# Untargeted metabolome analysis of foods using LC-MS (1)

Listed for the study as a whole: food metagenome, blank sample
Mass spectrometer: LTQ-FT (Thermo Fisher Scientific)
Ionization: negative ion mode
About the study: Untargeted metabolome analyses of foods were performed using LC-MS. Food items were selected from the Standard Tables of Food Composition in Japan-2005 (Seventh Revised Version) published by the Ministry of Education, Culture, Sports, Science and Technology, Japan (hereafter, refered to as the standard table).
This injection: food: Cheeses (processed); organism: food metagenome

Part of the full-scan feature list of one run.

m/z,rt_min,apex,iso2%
980.498,39.37,2.7e4,-
609.337,39.37,2.5e4,-
1178.696,39.40,1.6e5,23
1093.693,39.40,1.6e5,18
582.318,39.40,9.2e4,32
1183.721,39.40,5.2e4,-
433.147,39.40,4.0e4,-
1129.670,39.40,3.6e4,50
1289.764,39.43,7.5e4,27
742.411,39.43,6.1e4,-
759.417,39.43,5.1e4,-
879.316,39.46,7.7e4,-
1067.578,39.46,2.8e4,-
552.446,39.46,2.7e4,-
1037.566,39.49,1.5e5,12
711.311,39.49,1.3e5,-
1047.624,39.49,9.1e4,15
782.421,39.49,6.9e4,-
1028.529,39.49,5.9e4,-
352.152,39.49,2.8e4,-
1444.790,39.49,2.7e4,-
945.398,39.51,8.1e4,-
1002.518,39.51,8.0e4,17
648.310,39.51,7.2e4,-
1009.427,39.51,6.0e4,-
1204.676,39.53,1.0e5,23
741.332,39.53,9.7e4,-
871.443,39.53,5.6e4,-
1289.683,39.53,4.7e4,-
568.246,39.53,3.9e4,-
558.279,39.56,1.4e5,-
1118.613,39.56,1.1e5,-
1158.608,39.56,7.4e4,25
661.258,39.56,6.0e4,-
1183.670,39.56,4.6e4,-
457.267,39.56,4.5e4,-
1117.567,39.56,3.5e4,-
1174.586,39.56,3.3e4,-
613.853,39.56,3.0e4,-
611.342,39.56,2.9e4,-
917.920,39.56,2.7e4,-
743.312,39.60,1.4e5,-
587.306,39.60,1.1e5,-
925.461,39.60,1.1e5,11
1044.560,39.60,1.0e5,23
690.573,39.60,6.0e4,-
944.534,39.60,3.8e4,-
1215.630,39.60,3.5e4,-
756.391,39.60,3.4e4,-
1084.550,39.60,3.2e4,-
1087.567,39.60,2.6e4,-
789.273,39.63,1.5e5,8
468.247,39.63,8.9e4,-
1074.573,39.63,5.9e4,-
613.843,39.63,5.8e4,-
1045.543,39.63,4.6e4,-
1344.698,39.63,3.8e4,-
660.335,39.63,3.4e4,-
424.971,39.63,3.0e4,-
687.357,39.63,2.9e4,-
858.497,39.63,2.7e4,-
857.402,39.63,2.6e4,-
973.484,39.68,9.3e4,23
613.831,39.68,7.3e4,-
486.265,39.68,5.2e4,-
486.247,39.68,4.7e4,-
486.244,39.68,4.3e4,-
973.560,39.68,3.5e4,-
194.710,39.68,2.7e4,-
973.587,39.68,2.6e4,-
1122.624,39.68,2.6e4,-
731.348,39.71,1.3e5,-
340.188,39.71,8.7e4,-
1460.792,39.71,8.3e4,31
699.369,39.71,8.3e4,-
1102.567,39.71,7.9e4,21
789.207,39.71,5.9e4,-
1186.636,39.71,5.7e4,-
552.451,39.71,5.7e4,-
424.964,39.71,4.3e4,-
923.524,39.71,4.2e4,-
1381.080,39.71,4.1e4,-
1331.749,39.71,3.7e4,-
1202.702,39.71,3.7e4,-
1104.879,39.71,3.2e4,-
920.737,39.71,3.2e4,-
502.229,39.71,2.9e4,-
657.309,39.75,5.5e4,-
394.611,39.75,4.6e4,-
460.379,39.75,3.4e4,-
756.381,39.75,3.0e4,-
613.823,39.79,6.6e4,-
789.193,39.79,4.8e4,-
394.606,39.79,3.6e4,-
424.959,39.79,3.5e4,-
460.373,39.79,2.8e4,-
879.316,39.82,9.3e4,-
690.553,39.82,6.8e4,-
552.444,39.82,4.3e4,-
699.268,39.82,3.2e4,-
